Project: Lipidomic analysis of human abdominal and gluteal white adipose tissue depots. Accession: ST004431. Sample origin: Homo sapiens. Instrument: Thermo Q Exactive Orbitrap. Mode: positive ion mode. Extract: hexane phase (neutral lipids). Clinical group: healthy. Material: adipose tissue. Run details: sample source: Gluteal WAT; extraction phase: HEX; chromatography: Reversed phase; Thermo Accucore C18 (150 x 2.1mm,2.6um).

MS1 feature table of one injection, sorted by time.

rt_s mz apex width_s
1265 392.2882 5.1e5 24
1265 272.2590 5.0e5 34
1267 794.7239 8.5e5 24
1267 818.7613 7.5e5 13
1267 612.5560 6.7e5 16
1270 934.8225 1.3e6 13
1270 418.2443 1.3e6 18
1270 888.6855 1.1e6 24
1270 910.7313 9.7e5 18
1270 958.7925 7.8e5 18
1270 961.7455 7.4e5 18
1270 312.3630 5.8e5 39
1273 391.2850 1.2e6 26
1273 295.2275 8.3e5 37
1273 591.5349 6.5e5 26
1273 640.4648 4.5e5 10
1275 446.2759 1.1e6 34
1275 269.2115 5.4e5 29
1275 610.5411 5.0e5 26
1280 339.2898 8.4e5 39
1280 603.4622 5.3e5 18
1296 875.9704 1.5e6 13
1299 948.8603 7.3e5 21
1299 899.7373 7.1e5 11
1301 877.6167 1.1e6 11
1304 601.5200 1.3e6 24
1304 834.7638 1.2e6 11
1307 852.6072 4.4e5 18
1309 833.7582 1.4e6 10
1312 549.4889 1.4e6 16
1312 849.9975 7.4e5 18
1314 923.7353 8.4e5 24
1317 898.7338 1.5e6 37
1317 580.5381 6.3e5 21
1317 596.4382 4.8e5 231
1320 940.8325 1.4e6 24
1320 872.8089 9.1e5 29
1320 978.8474 4.9e5 13
1320 618.3500 3.3e5 18
1322 825.8403 1.3e6 10
